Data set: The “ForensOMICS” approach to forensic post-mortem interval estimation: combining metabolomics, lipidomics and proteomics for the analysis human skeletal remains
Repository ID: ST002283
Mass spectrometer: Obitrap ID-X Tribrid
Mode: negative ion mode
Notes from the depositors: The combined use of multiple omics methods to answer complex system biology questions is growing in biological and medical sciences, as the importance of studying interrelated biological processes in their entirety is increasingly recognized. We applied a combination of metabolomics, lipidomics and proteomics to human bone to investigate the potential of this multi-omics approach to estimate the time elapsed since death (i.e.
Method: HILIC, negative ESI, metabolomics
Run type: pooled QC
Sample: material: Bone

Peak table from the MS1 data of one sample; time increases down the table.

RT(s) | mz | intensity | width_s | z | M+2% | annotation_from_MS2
496 | 943.684 | 3.2e5 | 19 | - | - |
496 | 775.606 | 1.4e6 | 5 | 1 | 15 |
496 | 473.398 | 7.4e5 | 5 | 1 | 7 | C31H53O3-
497 | 831.594 | 1.0e6 | 6 | - | - | C47H84NaO10-
497 | 799.583 | 2.6e5 | 5 | 1 | 33 |
497 | 900.587 | 2.5e5 | 6 | 1 | - |
498 | 763.606 | 1.1e7 | 5 | 1 | 15 |
498 | 809.612 | 2.0e6 | 5 | 1 | 16 | C47H85O10-
498 | 965.725 | 1.7e6 | 32 | 1 | - |
498 | 735.576 | 4.2e5 | 5 | 1 | - |
498 | 855.656 | 5.3e6 | 6 | 1 | 16 | C47H91N2O6P [M+HCOO]-
498 | 923.643 | 7.0e5 | 6 | 1 | 20 |
501 | 829.641 | 3.2e6 | 5 | 1 | 14 | C46H90N2O8P-
501 | 991.741 | 1.8e6 | 19 | 1 | - |
501 | 897.628 | 4.2e5 | 6 | 1 | 19 |
503 | 737.591 | 1.2e6 | 5 | 1 | 11 |
503 | 865.637 | 6.0e5 | 6 | 1 | - |
503 | 969.699 | 3.3e5 | 6 | 1 | - |
506 | 763.607 | 9.6e6 | 6 | 1 | 14 |
506 | 809.612 | 1.6e6 | 5 | - | - | C47H85O10-
506 | 831.594 | 9.1e5 | 6 | - | - | C47H84NaO10-
506 | 899.581 | 2.7e5 | 5 | 1 | - |
507 | 789.622 | 9.0e6 | 5 | 1 | 16 | C48H85O8-
507 | 835.624 | 1.3e6 | 6 | 1 | 13 |
507 | 857.609 | 8.4e5 | 5 | 1 | - |
507 | 925.596 | 2.9e5 | 5 | 1 | - |
508 | 981.718 | 3.6e5 | 24 | - | - |
512 | 610.539 | 1.0e7 | 5 | 1 | 9 | C37H72NO5-
512 | 600.511 | 1.9e6 | 5 | 1 | 32 |
512 | 678.526 | 3.9e5 | 6 | 1 | 10 |
512 | 724.517 | 3.8e5 | 5 | 1 | 17 |
513 | 627.529 | 6.6e5 | 6 | 1 | 10 |
514 | 865.638 | 6.4e5 | 8 | 1 | 21 | C47H91N2NaO8P-
515 | 743.581 | 1.0e6 | 13 | 1 | 15 |
515 | 730.437 | 6.4e5 | 83 | 1 | 28 |
515 | 939.708 | 6.3e5 | 18 | 1 | - |
515 | 891.653 | 4.9e5 | 8 | 1 | - |
515 | 897.699 | 3.3e5 | 8 | 1 | 16 |
515 | 857.671 | 2.6e5 | 8 | 1 | 16 | SM 42:2;O2, C47H93N2O6P [M+HCOO]-
515 | 843.656 | 1.3e6 | 6 | 1 | 15 | C47H92N2O8P-
517 | 662.570 | 3.5e5 | 6 | 1 | 13 |
517 | 923.715 | 1.6e6 | 8 | 1 | 16 |
517 | 967.740 | 1.5e6 | 12 | 1 | 20 |
517 | 922.704 | 3.0e5 | 25 | - | - |
518 | 949.730 | 2.2e6 | 19 | 1 | - |
518 | 636.555 | 1.0e6 | 5 | 1 | 11 | C39H74NO5-
518 | 947.714 | 1.0e6 | 28 | 1 | - |
518 | 937.693 | 4.7e5 | 22 | 1 | - |
519 | 817.641 | 1.1e6 | 5 | 1 | 13 | C45H90N2O8P-
520 | 777.622 | 2.9e5 | 9 | 1 | - |
520 | 688.586 | 2.8e5 | 9 | 1 | 14 |
521 | 963.709 | 8.7e5 | 26 | 1 | - |
521 | 921.701 | 5.5e5 | 25 | - | - |
521 | 987.709 | 3.3e5 | 23 | 1 | - |
521 | 961.694 | 3.3e5 | 23 | - | - |
522 | 716.602 | 3.2e5 | 5 | 1 | 15 |
524 | 952.748 | 3.2e5 | 23 | 1 | - |
524 | 975.746 | 1.4e6 | 19 | 1 | - |
525 | 945.700 | 1.1e6 | 8 | 1 | - |
526 | 708.612 | 3.4e5 | 5 | 1 | 11 |
527 | 989.725 | 6.3e5 | 40 | 1 | - |
527 | 855.705 | 2.7e5 | 7 | 1 | - |
527 | 973.729 | 8.1e5 | 27 | 1 | - |
528 | 612.554 | 9.7e5 | 5 | 1 | 9 |
528 | 791.638 | 2.8e5 | 5 | 1 | 19 |
530 | 1016.721 | 1.1e6 | 5 | 1 | 25 | C55H102NO15-
530 | 817.652 | 3.1e5 | 6 | 1 | - |
530 | 609.555 | 6.9e5 | 5 | 1 | 10 | C37H73N2O4-
533 | 990.709 | 9.2e5 | 5 | 1 | 14 |
533 | 777.622 | 2.9e5 | 7 | 1 | - |
534 | 972.718 | 5.7e5 | 17 | - | - |
534 | 624.555 | 4.6e5 | 5 | 1 | 9 | C38H74NO5-
536 | 971.715 | 8.5e5 | 17 | - | - |
537 | 857.672 | 1.7e7 | 5 | 1 | 16 | C48H94N2O8P-
537 | 925.659 | 2.4e6 | 5 | 1 | 17 | C49H95N2NaO10P-
537 | 993.646 | 5.9e5 | 5 | 1 | 17 |
537 | 847.643 | 5.5e5 | 5 | 1 | 59 |
537 | 797.648 | 3.2e5 | 5 | 1 | 14 |
540 | 831.657 | 1.2e7 | 5 | 1 | 16 |
540 | 899.644 | 1.7e6 | 5 | 1 | 16 |
540 | 765.622 | 7.6e5 | 6 | 1 | 15 |
540 | 743.581 | 4.4e5 | 8 | 1 | 16 |
540 | 967.631 | 4.0e5 | 5 | 1 | 19 |
540 | 821.628 | 3.9e5 | 4 | 1 | 71 |
542 | 791.638 | 1.9e6 | 5 | 1 | 16 |
542 | 837.643 | 3.4e5 | 5 | 1 | 17 |
542 | 817.653 | 2.5e5 | 11 | 1 | - |
544 | 925.731 | 7.7e5 | 7 | 1 | 20 |
544 | 730.618 | 3.2e5 | 5 | 1 | 12 |
545 | 968.744 | 1.2e6 | 18 | - | - |
545 | 772.483 | 6.6e5 | 94 | 1 | - |
545 | 941.720 | 5.1e5 | 15 | 1 | 33 |
545 | 951.746 | 5.4e6 | 6 | 1 | 21 |
545 | 683.421 | 4.6e5 | 97 | 1 | - |
545 | 1019.734 | 3.9e5 | 7 | 1 | 40 |
546 | 923.714 | 4.0e5 | 24 | 1 | - |
547 | 978.765 | 2.5e6 | 14 | - | - |
547 | 967.740 | 2.1e6 | 18 | - | - |
547 | 969.746 | 4.8e5 | 18 | - | - |
547 | 949.730 | 1.7e6 | 18 | 1 | - |
548 | 993.756 | 1.6e6 | 18 | 1 | 26 |
549 | 854.669 | 8.2e5 | 5 | 1 | 17 | C49H92NO10-
551 | 860.690 | 4.2e5 | 5 | 1 | 8 |
552 | 828.654 | 8.8e5 | 5 | 1 | 19 |
552 | 939.707 | 3.0e5 | 19 | 1 | - |
553 | 965.725 | 1.3e6 | 17 | 1 | - |
554 | 833.671 | 5.7e5 | 5 | 1 | 14 | SM 40:0;O2, C45H93N2O6P [M+HCOO]-
554 | 622.575 | 4.4e5 | 5 | 1 | 10 |
555 | 977.761 | 3.9e6 | 14 | - | - |
555 | 979.768 | 8.3e5 | 15 | 1 | - |
555 | 1045.749 | 3.2e5 | 14 | 1 | - |
555 | 638.571 | 5.0e6 | 5 | 1 | 10 |
555 | 991.740 | 1.2e6 | 21 | 1 | - |
555 | 700.607 | 9.8e5 | 5 | 1 | 13 |
555 | 628.542 | 8.6e5 | 5 | 1 | 33 |
556 | 975.746 | 1.3e6 | 22 | 1 | - |
557 | 690.602 | 6.7e6 | 5 | 1 | 12 | C43H80NO5-
557 | 680.573 | 1.2e6 | 6 | - | - |
557 | 682.573 | 3.9e5 | 7 | 1 | 12 |
557 | 707.592 | 3.6e5 | 6 | 1 | 9 |
557 | 758.589 | 3.0e5 | 6 | 1 | - | C44H81NNaO7-
559 | 681.576 | 6.4e5 | 7 | - | - |
559 | 664.586 | 4.2e6 | 5 | 1 | 11 | C41H78NO5-
559 | 845.672 | 3.1e6 | 5 | 1 | 16 | C46H93N2O6P [M+HCOO]-
559 | 654.557 | 8.6e5 | 5 | 1 | 33 |
559 | 913.659 | 5.3e5 | 5 | 1 | 14 | C48H95N2NaO10P-
559 | 857.721 | 3.5e5 | 9 | - | - |
561 | 997.731 | 2.9e5 | 36 | - | - |
562 | 744.633 | 2.9e6 | 5 | 1 | 13 | C43H86NO8-
562 | 734.605 | 1.0e6 | 5 | 1 | 39 |
562 | 698.627 | 4.7e5 | 5 | 1 | 13 |
562 | 812.621 | 4.3e5 | 5 | 1 | 14 |
562 | 1007.772 | 3.4e5 | 17 | - | - |
566 | 527.445 | 9.2e6 | 5 | 1 | 8 | C35H59O3-
567 | 903.689 | 4.3e5 | 11 | - | - |
569 | 710.627 | 7.0e5 | 5 | 1 | 12 |
569 | 999.745 | 4.2e5 | 27 | 1 | - |
569 | 1086.725 | 2.7e5 | 5 | 1 | 30 | C56H105NNaO17-
570 | 1018.737 | 1.4e6 | 5 | 1 | 19 | C55H104NO15-
570 | 640.586 | 3.5e5 | 5 | 1 | 9 | C39H78NO5-
570 | 904.693 | 2.7e5 | 12 | - | - |
571 | 931.719 | 4.2e5 | 17 | - | - |
571 | 930.708 | 4.1e5 | 10 | - | - |
571 | 842.669 | 4.0e5 | 5 | 1 | 16 | C48H92NO10-
571 | 684.612 | 3.5e5 | 5 | 1 | 12 | C41H82NO6-
571 | 991.778 | 2.9e5 | 13 | - | - |
571 | 637.587 | 2.9e5 | 5 | 1 | 10 |
572 | 678.601 | 1.6e6 | 5 | 1 | 11 | C42H80NO5-
572 | 668.573 | 3.7e5 | 5 | 1 | 33 |
573 | 929.704 | 6.4e5 | 10 | - | - |
575 | 955.720 | 8.1e5 | 16 | 1 | - |
575 | 714.623 | 5.7e5 | 5 | 1 | 12 | C41H83NO5 [M+HCOO]-
575 | 642.557 | 3.4e5 | 4 | 1 | 32 |
575 | 652.586 | 1.5e6 | 5 | 1 | 11 |
576 | 995.771 | 3.9e5 | 18 | 1 | - |
577 | 953.759 | 3.2e5 | 9 | 1 | 15 |
577 | 799.663 | 2.6e5 | 6 | 1 | 19 |
578 | 859.687 | 1.3e7 | 5 | 1 | 16 |
578 | 927.675 | 2.0e6 | 5 | 1 | - | C49H97N2NaO10P-
578 | 995.661 | 5.3e5 | 6 | 1 | 20 |
578 | 849.659 | 4.4e5 | 5 | 1 | 45 |
579 | 979.776 | 9.2e5 | 13 | 1 | 20 |
581 | 758.649 | 2.8e5 | 5 | 1 | 15 |
586 | 753.545 | 3.7e5 | 13 | - | - |
587 | 856.685 | 1.2e6 | 5 | 1 | - | C49H94NO10-
587 | 1009.787 | 6.6e5 | 17 | 1 | 27 |
589 | 682.589 | 4.1e6 | 5 | 1 | 36 |
589 | 676.623 | 1.5e6 | 5 | 1 | 12 |
589 | 731.628 | 2.5e5 | 4 | 1 | 10 |
590 | 692.617 | 2.6e7 | 5 | 1 | 12 | C43H82NO5-
590 | 760.605 | 1.3e6 | 5 | 1 | 15 | C44H83NNaO7-
590 | 709.607 | 9.5e5 | 5 | 1 | 13 |
590 | 861.703 | 3.7e5 | 5 | 1 | 15 | SM 42:0;O2, C47H97N2O6P [M+HCOO]-
592 | 650.607 | 1.6e6 | 5 | 1 | 13 |
592 | 728.638 | 2.7e6 | 5 | 1 | 14 |
592 | 718.609 | 5.4e5 | 5 | 1 | 44 | C42H85NO5 [M+Cl]-
592 | 796.626 | 3.6e5 | 5 | 1 | 12 |
592 | 780.577 | 2.7e5 | 6 | 1 | 29 |
593 | 666.602 | 1.6e7 | 6 | 1 | 12 | C41H80NO5-
593 | 656.573 | 2.2e6 | 5 | 1 | 35 |
593 | 734.589 | 7.8e5 | 5 | 1 | 11 | C42H81NNaO7-
594 | 1035.803 | 5.4e5 | 17 | 1 | - |
596 | 905.705 | 1.0e6 | 11 | 1 | - |
598 | 772.664 | 1.4e6 | 5 | 1 | 14 |
598 | 762.635 | 4.2e5 | 5 | 1 | 39 |
598 | 931.721 | 3.3e6 | 10 | 1 | - |
598 | 922.699 | 4.4e5 | 12 | - | - |
599 | 755.460 | 2.8e5 | 100 | 1 | 34 |
600 | 993.793 | 7.0e5 | 14 | 1 | 23 |
600 | 957.736 | 3.8e6 | 10 | 1 | 29 |
600 | 706.633 | 5.9e5 | 10 | 1 | 13 | C44H84NO5-
601 | 947.708 | 5.7e5 | 11 | 1 | - |
601 | 1019.809 | 6.0e5 | 14 | 1 | 26 |
602 | 695.636 | 4.0e5 | 5 | 1 | - |
605 | 668.617 | 8.9e5 | 4 | 1 | 8 | C41H82NO5-
606 | 712.643 | 1.3e6 | 5 | 1 | 14 | C42H85NO4 [M+HCOO]-
606 | 702.614 | 2.6e5 | 4 | 1 | 38 |
609 | 742.654 | 2.7e5 | 5 | 1 | 12 | C44H88NO7-
609 | 710.628 | 3.8e5 | 5 | 1 | - | C43H84NO6-
610 | 680.617 | 7.0e6 | 4 | 1 | 12 | C42H82NO5-
